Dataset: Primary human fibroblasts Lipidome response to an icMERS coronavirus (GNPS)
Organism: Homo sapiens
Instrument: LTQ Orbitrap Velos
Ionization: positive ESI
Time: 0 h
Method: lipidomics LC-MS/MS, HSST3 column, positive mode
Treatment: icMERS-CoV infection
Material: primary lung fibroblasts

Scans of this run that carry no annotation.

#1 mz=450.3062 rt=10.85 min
#Mass,Intensity
173.074,714
191.128,5420
265.078,532
283.119,8110
377.329,597
392.281,10000
403.256,786
415.182,6074
432.337,1802
433.372,782

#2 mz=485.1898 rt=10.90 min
#Mass,Intensity
319.091,3271
425.313,4597
427.372,3428
441.277,2091
449.478,2026
453.373,2612
466.468,2544
467.321,10000
468.400,7524
477.014,6807

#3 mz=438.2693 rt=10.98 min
#Mass,Intensity
96.080,836
291.191,795
308.196,2817
309.199,6040
338.233,1270
374.245,483
375.246,5537
392.254,1058
393.257,10000

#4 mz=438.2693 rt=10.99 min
#Mass,Intensity
392.293,700
393.279,4351
420.411,1407
421.293,10000

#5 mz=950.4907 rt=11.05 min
#Mass,Intensity
287.144,1461
301.164,3816
473.323,1089
487.323,6807
501.320,3838
673.446,7837
687.451,10000
815.542,1757
873.529,9292
933.555,1591

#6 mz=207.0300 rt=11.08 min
#Mass,Intensity
147.080,231
149.095,263
151.075,439
161.095,349
165.091,346
179.106,738
189.091,244
189.127,266
192.979,466
207.032,10000

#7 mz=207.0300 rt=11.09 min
#Mass,Intensity
85.054,666
121.112,682
133.146,980
137.173,1589
165.175,1096
179.131,1716
189.177,10000
190.155,731
192.994,7051
193.910,848

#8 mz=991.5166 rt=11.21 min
#Mass,Intensity
467.266,1395
743.551,1509
803.513,2242
845.006,1288
892.258,2607
956.496,1801
966.800,1500
969.741,1282
973.682,6133
974.644,10000

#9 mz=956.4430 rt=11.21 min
#Mass,Intensity
101.060,10000
111.044,1355
115.075,1637
169.085,1595
187.096,1648
241.143,2418
287.148,5928
301.164,2690
487.252,992
956.450,1676

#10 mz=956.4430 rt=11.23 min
#Mass,Intensity
287.139,2136
301.187,1282
473.313,2097
487.271,4563
493.287,1466
507.298,1973
673.429,10000
693.380,6699
821.489,1577
879.514,5640

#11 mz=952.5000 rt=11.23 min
#Mass,Intensity
101.059,10000
102.063,1781
111.044,4133
115.075,4844
129.054,2003
169.085,1855
187.096,3328
241.142,2532
287.148,1995
301.163,1841

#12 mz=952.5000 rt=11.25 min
#Mass,Intensity
301.120,3096
487.391,2471
488.293,3276
489.373,3579
674.405,2275
675.501,4268
688.415,3816
689.414,7314
817.460,2598
875.542,10000

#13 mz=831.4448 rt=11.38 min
#Mass,Intensity
483.207,1326
646.117,1032
749.369,1296
771.483,1506
773.540,2050
787.425,1119
796.116,1554
813.777,3860
814.449,10000
822.549,1469

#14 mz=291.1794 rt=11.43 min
#Mass,Intensity
169.087,784
178.994,2264
221.147,1239
231.178,848
233.153,616
235.048,10000
249.115,1991
259.165,717
273.187,5093
274.141,1449

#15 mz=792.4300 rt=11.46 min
#Mass,Intensity
111.044,1390
115.075,10000
129.054,1388
183.101,2883
187.096,2600
188.099,1213
201.112,3625
241.143,1136
255.158,2859
315.179,3606

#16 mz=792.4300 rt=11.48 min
#Mass,Intensity
315.196,2030
515.354,4241
607.756,430
715.479,2676
774.785,630
775.537,10000

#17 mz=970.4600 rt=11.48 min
#Mass,Intensity
101.060,10000
111.044,1548
115.075,5234
129.054,916
169.085,1284
183.101,1733
187.096,2484
241.143,3096
287.148,3760
301.164,5049

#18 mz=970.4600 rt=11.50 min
#Mass,Intensity
287.172,1741
301.126,4763
487.267,5874
501.279,3718
507.244,4695
673.428,3958
687.399,9521
693.328,4355
707.388,7090
893.500,10000

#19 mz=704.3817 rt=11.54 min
#Mass,Intensity
241.114,2717
255.143,1575
287.131,1704
301.145,3896
427.261,2274
441.274,6055
487.304,10000
501.327,1855
615.316,1503
627.398,6846

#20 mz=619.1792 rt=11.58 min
#Mass,Intensity
149.023,10000
150.026,2905
193.049,8613
194.052,3652
217.085,1206
341.065,1298
342.068,1503
360.079,1069
386.094,1271
534.110,1201

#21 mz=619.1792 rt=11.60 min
#Mass,Intensity
149.005,3689
193.037,5767
194.018,2539
385.109,2410
386.130,3779
454.254,1115
533.182,1791
534.159,10000
602.419,1097
603.390,1880

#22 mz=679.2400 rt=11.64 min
#Mass,Intensity
535.527,763
549.573,776
567.469,714
577.503,992
617.909,690
619.336,6030
644.481,791
660.771,2097
661.589,10000
662.610,3159

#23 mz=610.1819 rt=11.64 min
#Mass,Intensity
149.044,4636
221.083,5322
239.094,3047
281.050,3137
285.009,9390
299.061,4482
344.975,1506
355.069,10000
400.983,2571
418.994,1597

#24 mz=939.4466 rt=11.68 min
#Mass,Intensity
749.690,896
765.563,880
791.453,3789
809.495,1277
837.538,856
879.667,1157
881.002,2338
881.652,10000
913.484,1019
921.723,2384

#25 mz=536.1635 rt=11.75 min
#Mass,Intensity
149.044,5830
167.055,1479
221.084,1128
223.063,1048
281.050,6890
299.061,10000
341.017,972
344.975,2493
359.027,1565
415.035,3806

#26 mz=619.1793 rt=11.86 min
#Mass,Intensity
148.965,3953
193.014,6777
235.072,1437
261.153,978
341.050,2008
385.124,6401
453.169,1425
533.131,10000
601.280,853
602.386,1436

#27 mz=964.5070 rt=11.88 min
#Mass,Intensity
301.149,3761
315.189,2150
487.297,3795
501.306,6971
515.329,1393
687.412,10000
701.445,6109
815.450,1527
887.537,9212
947.553,4742

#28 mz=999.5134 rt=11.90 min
#Mass,Intensity
673.495,701
851.540,1194
869.626,1420
883.910,422
941.566,10000
942.612,460
981.859,659

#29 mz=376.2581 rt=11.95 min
#Mass,Intensity
209.217,968
222.227,992
293.226,6464
302.301,2430
306.225,3976
316.270,968
320.019,1017
341.263,3567
358.277,10000
359.198,6305

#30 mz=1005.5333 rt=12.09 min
#Mass,Intensity
641.168,5389
657.197,10000
661.442,4846
679.633,6215
687.526,7056
887.668,7636
969.822,4849
970.541,5162
988.019,8319
988.683,8767

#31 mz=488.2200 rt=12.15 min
#Mass,Intensity
101.060,424
111.044,476
149.023,894
227.082,1119
236.098,927
327.251,1152
376.268,1043
384.114,1826
385.117,5063
471.190,10000

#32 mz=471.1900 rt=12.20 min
#Mass,Intensity
149.023,10000
150.026,5132
151.028,1046
217.085,2844
218.089,2969
219.091,942
383.111,799
384.115,3118
385.117,2617
471.192,1102

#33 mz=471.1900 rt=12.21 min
#Mass,Intensity
148.999,620
217.047,518
218.040,572
235.062,960
236.071,1086
298.061,508
383.133,2539
384.132,10000
385.122,4180
471.184,812

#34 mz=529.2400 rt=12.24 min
#Mass,Intensity
329.242,1449
381.361,1257
401.358,3328
427.313,1342
455.295,1620
469.191,5747
471.275,2874
497.415,1796
511.289,9263
512.273,10000

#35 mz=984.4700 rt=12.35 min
#Mass,Intensity
101.060,8794
111.044,2179
115.075,10000
183.101,3054
187.096,2273
201.111,2086
241.143,2917
255.158,2491
301.164,5400
315.180,1660

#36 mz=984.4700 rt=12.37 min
#Mass,Intensity
301.134,4785
315.102,2944
501.291,6587
521.271,3645
687.444,4578
701.402,9697
707.404,9141
721.427,5444
907.469,10000
967.573,4299

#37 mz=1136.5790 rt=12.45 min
#Mass,Intensity
301.191,2223
473.243,1904
487.237,5469
501.251,2957
673.385,6475
687.381,7124
859.468,4988
873.553,10000
1001.680,1727
1059.560,7725

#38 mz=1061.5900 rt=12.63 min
#Mass,Intensity
601.427,2791
732.190,1693
802.555,4050
930.649,4858
931.654,3430
976.492,2101
984.909,2162
1001.673,1830
1002.661,10000
1003.649,6460

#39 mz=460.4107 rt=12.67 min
#Mass,Intensity
140.143,1333
321.275,602
347.291,238
348.286,1016
460.411,10000

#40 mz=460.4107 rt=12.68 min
#Mass,Intensity
140.101,1024
321.278,2742
347.344,699
348.310,10000
443.270,493

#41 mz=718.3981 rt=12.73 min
#Mass,Intensity
255.119,2639
301.134,4094
315.156,1775
387.212,1533
441.273,4062
455.296,2632
501.268,10000
587.357,1552
629.331,1937
641.414,5054

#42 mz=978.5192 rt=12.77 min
#Mass,Intensity
101.060,2432
111.044,1896
115.075,10000
183.101,3113
187.096,2820
201.112,3538
241.143,2098
255.158,3191
301.164,2810
315.179,2610

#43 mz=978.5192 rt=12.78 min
#Mass,Intensity
301.116,1270
315.152,2310
501.329,3484
515.308,2347
701.451,6221
715.468,2073
829.539,1088
901.537,5166
960.801,2156
961.578,10000

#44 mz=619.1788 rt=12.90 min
#Mass,Intensity
148.978,1791
193.015,2524
199.060,555
341.084,1528
385.098,2394
453.255,427
533.159,10000

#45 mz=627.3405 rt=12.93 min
#Mass,Intensity
341.418,5503
361.376,1804
383.144,1895
489.437,10000
567.397,1989
569.461,2656
591.405,3064
609.454,5586
610.489,3071
618.878,1902

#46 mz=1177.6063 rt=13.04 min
#Mass,Intensity
507.298,4218
607.382,8919
608.409,10000
609.311,9174
694.554,3772
708.495,4094
725.590,3853
877.341,4019
894.667,3553
1090.877,4831

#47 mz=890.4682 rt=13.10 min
#Mass,Intensity
427.250,2170
441.232,2061
487.258,6211
573.305,2091
627.434,5566
673.383,10000
687.425,2277
701.396,2236
801.472,3418
813.502,4207

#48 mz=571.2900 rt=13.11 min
#Mass,Intensity
107.049,850
133.064,884
135.080,10000
136.083,5063
137.086,640
173.095,902
285.147,807
286.151,1187
326.182,1096
327.185,732

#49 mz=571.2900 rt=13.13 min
#Mass,Intensity
135.123,5947
136.094,2693
285.206,6729
286.220,8882
287.188,3838
325.258,5781
326.229,10000
327.235,6689
328.253,5176
553.498,2485

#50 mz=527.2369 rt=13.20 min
#Mass,Intensity
227.197,1266
395.438,1476
439.293,1212
453.365,2585
467.364,3604
469.484,1768
483.326,1648
497.444,1345
509.366,10000
510.247,8179

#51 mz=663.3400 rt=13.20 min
#Mass,Intensity
101.059,10000
111.044,2815
169.085,2424
187.096,6016
193.049,1981
227.127,1724
241.143,1737
287.148,3691
373.184,2372
495.264,1709

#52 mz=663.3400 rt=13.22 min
#Mass,Intensity
287.160,1205
301.149,513
450.268,824
524.867,1392
531.838,10000
551.389,555
577.205,1591
607.455,3064
624.858,4546
645.788,3208

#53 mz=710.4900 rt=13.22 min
#Mass,Intensity
121.064,1862
133.085,10000
134.089,2671
165.091,1742
177.111,1809
233.189,2957
234.192,2603
277.215,4529
278.218,4436
279.221,2422

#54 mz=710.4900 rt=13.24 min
#Mass,Intensity
675.306,1187
692.580,2903
693.507,10000

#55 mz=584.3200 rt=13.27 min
#Mass,Intensity
278.135,1089
301.198,2185
315.317,942
445.820,5669
452.811,9238
545.821,10000
546.525,725
566.634,715
567.407,890
575.296,1672

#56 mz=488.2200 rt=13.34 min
#Mass,Intensity
149.023,1606
217.085,1025
218.089,1077
235.096,1710
236.099,1810
237.101,1361
385.117,1340
402.125,2781
403.128,7832
471.190,10000

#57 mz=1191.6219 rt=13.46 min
#Mass,Intensity
409.160,689
623.486,1082
660.243,656
691.370,1552
887.676,681
905.609,937
1133.873,692
1156.950,1454
1173.492,966
1191.606,10000

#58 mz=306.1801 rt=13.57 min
#Mass,Intensity
184.215,466
193.232,472
222.114,6060
223.135,10000
235.219,721
243.217,593
250.297,446
287.309,1775
288.253,2708
289.164,2900

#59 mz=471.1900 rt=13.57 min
#Mass,Intensity
149.023,7041
150.026,3357
217.085,3215
218.088,3237
235.096,2401
236.099,2322
384.114,1902
401.122,2395
402.125,10000
403.128,4932

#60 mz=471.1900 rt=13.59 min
#Mass,Intensity
199.058,403
200.051,442
235.102,1521
236.117,1726
383.175,2373
384.168,10000
385.121,3762
402.149,658
